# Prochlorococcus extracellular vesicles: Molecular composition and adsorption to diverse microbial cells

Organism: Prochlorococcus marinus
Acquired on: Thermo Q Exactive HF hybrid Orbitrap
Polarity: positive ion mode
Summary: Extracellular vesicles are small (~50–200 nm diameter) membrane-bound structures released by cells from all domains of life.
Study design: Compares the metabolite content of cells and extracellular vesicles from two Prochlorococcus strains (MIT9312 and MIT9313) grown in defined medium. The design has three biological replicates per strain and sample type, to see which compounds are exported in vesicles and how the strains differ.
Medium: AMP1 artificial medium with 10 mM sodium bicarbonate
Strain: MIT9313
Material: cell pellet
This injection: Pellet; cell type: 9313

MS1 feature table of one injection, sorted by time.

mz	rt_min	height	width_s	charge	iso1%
191.104	11.79	7.7e4	13	-	-
106.050	11.81	7.8e5	10	-	-
204.087	11.81	5.7e5	10	-	-
342.139	11.81	5.3e5	9	1	18
177.051	11.81	4.5e5	13	-	-
109.029	11.81	3.2e5	8	-	-
99.044	11.81	3.2e5	8	-	-
138.055	11.81	2.5e5	9	-	-
115.039	11.81	1.6e5	8	-	-
162.076	11.81	1.4e5	9	-	-
428.088	11.81	1.0e5	10	-	-
738.208	11.81	7.8e4	5	-	-
198.097	11.82	7.1e5	9	-	-
791.179	11.82	7.1e5	12	-	-
354.108	11.82	4.6e5	8	2	34
119.082	11.82	4.1e5	5	-	-
307.102	11.82	3.7e5	8	-	-
259.081	11.82	3.1e5	9	-	-
448.166	11.82	2.5e5	7	-	-
362.097	11.82	1.8e5	8	-	-
226.056	11.82	1.6e5	13	-	-
271.081	11.82	1.5e5	7	-	-
711.213	11.82	1.1e5	6	-	-
467.640	11.82	1.0e5	6	-	-
316.088	11.82	1.0e5	9	-	-
811.444	11.82	7.0e4	12	-	-
697.126	11.84	2.0e5	11	-	-
608.632	11.84	1.4e5	4	-	-
459.652	11.84	1.3e5	7	-	-
161.082	11.84	1.1e5	145	-	-
313.176	11.84	9.0e4	14	-	-
409.121	11.84	7.8e4	10	-	-
620.662	11.86	3.3e5	7	2	88
368.113	11.86	2.7e5	20	-	-
780.736	11.86	1.8e5	7	2	101
174.087	11.86	1.5e5	12	-	-
297.120	11.87	2.8e5	20	-	-
598.692	11.87	2.0e5	5	2	85
706.175	11.87	1.7e5	4	-	-
832.293	11.87	1.4e5	5	-	-
865.244	11.87	1.0e5	5	-	-
181.048	11.87	7.6e4	6	-	-
769.751	11.89	2.1e5	8	2	89
256.058	11.89	1.3e5	13	-	-
88.087	11.89	1.0e5	10	-	-
173.081	11.89	1.0e5	6	-	-
221.088	11.89	8.9e4	8	-	-
854.262	11.90	6.5e5	7	1	41
609.677	11.90	4.7e5	8	2	92
876.232	11.90	4.6e5	7	1	55
184.083	11.90	3.1e5	7	-	-
854.764	11.90	1.3e5	5	-	-
523.129	11.90	1.2e5	6	2	94
596.116	11.90	1.2e5	9	-	-
298.112	11.90	1.1e5	18	-	-
778.697	11.90	1.1e5	8	-	-
88.113	11.90	1.0e5	215	-	-
712.156	11.90	9.5e4	6	-	-
528.124	11.92	5.1e5	10	1	21
482.127	11.92	4.9e5	16	1	18
157.074	11.92	3.7e5	17	-	-
534.127	11.92	2.4e5	9	-	-
180.062	11.92	2.0e5	11	-	-
683.205	11.92	1.6e5	6	2	104
575.142	11.92	1.4e5	8	-	-
693.148	11.92	1.3e5	9	2	84
411.066	11.92	1.1e5	10	-	-
186.106	11.92	1.1e5	7	-	-
168.069	11.92	8.0e4	19	-	-
387.199	11.93	3.4e5	8	-	-
175.108	11.93	2.7e5	11	-	-
607.642	11.93	2.7e5	6	2	70
608.642	11.93	2.3e5	7	2	45
767.713	11.93	1.4e5	6	-	-
779.697	11.93	1.3e5	6	-	-
203.053	11.93	1.1e5	19	-	-
465.120	11.93	8.2e4	10	-	-
659.200	11.95	3.8e5	9	1	40
86.061	11.95	3.1e5	84	-	-
596.658	11.95	1.6e5	3	-	-
156.042	11.95	1.2e5	6	-	-
156.138	11.95	1.1e5	749	-	-
224.051	11.95	9.6e4	7	-	-
286.151	11.96	2.2e5	11	-	-
697.147	11.96	1.7e5	6	-	-
158.093	11.96	1.3e5	31	-	-
85.042	11.96	1.2e5	11	-	-
597.658	11.96	1.1e5	5	-	-
154.134	11.96	8.0e4	7	-	-
681.171	11.98	6.8e5	8	1	57
272.172	11.98	6.4e5	12	1	15
244.166	11.98	6.0e5	13	1	15
242.223	11.98	2.4e5	51	-	-
828.221	11.98	2.2e5	8	1	60
357.027	11.98	2.1e5	15	-	-
294.060	11.98	1.8e5	14	-	-
236.073	11.98	1.6e5	15	-	-
334.161	11.98	1.5e5	8	-	-
270.148	11.98	1.3e5	17	-	-
207.078	11.98	1.2e5	14	-	-
